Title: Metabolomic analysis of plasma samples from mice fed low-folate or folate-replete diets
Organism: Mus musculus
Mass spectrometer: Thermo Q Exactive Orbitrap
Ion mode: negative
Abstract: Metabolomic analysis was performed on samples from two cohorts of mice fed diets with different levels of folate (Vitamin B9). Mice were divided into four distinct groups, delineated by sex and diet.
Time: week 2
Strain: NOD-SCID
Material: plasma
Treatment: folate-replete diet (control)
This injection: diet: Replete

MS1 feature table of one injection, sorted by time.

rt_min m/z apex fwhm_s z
6.67 395.974 5.9e4 8 -
6.67 280.904 3.7e4 15 -
6.67 383.699 3.6e4 39 -
6.67 325.982 3.4e4 9 -
6.69 126.020 4.6e5 14 -
6.69 294.766 2.4e5 45 -
6.69 296.764 1.5e5 72 -
6.69 220.937 4.9e4 26 -
6.69 421.970 3.5e4 6 -
6.71 242.079 2.7e5 13 1
6.71 82.030 7.8e4 15 -
6.71 185.057 6.8e4 19 -
6.71 142.051 6.2e4 26 -
6.71 235.122 3.6e4 5 -
6.73 249.008 3.5e5 14 1
6.73 79.957 8.5e4 9 -
6.73 312.113 5.5e4 13 -
6.73 127.052 5.3e4 20 -
6.73 192.034 3.9e4 12 -
6.73 314.730 3.5e4 60 -
6.75 199.098 1.0e5 24 -
6.75 180.053 8.9e4 12 -
6.75 187.025 5.4e4 56 -
6.75 277.074 3.8e4 8 -
6.77 376.935 1.5e5 20 -
6.77 308.078 1.3e5 16 -
6.77 298.957 1.2e5 18 -
6.77 367.152 1.1e5 13 -
6.77 116.036 8.5e4 16 -
6.77 316.085 4.4e4 9 -
6.77 224.032 4.1e4 21 -
6.77 186.018 3.5e4 16 -
6.79 163.068 1.2e5 12 -
6.79 163.053 1.1e5 12 -
6.79 141.067 8.6e4 13 -
6.79 298.762 4.3e4 68 -
6.79 346.082 4.3e4 12 -
6.79 320.057 3.4e4 6 -
6.81 335.116 3.1e5 12 -
6.81 124.987 1.9e5 7 -
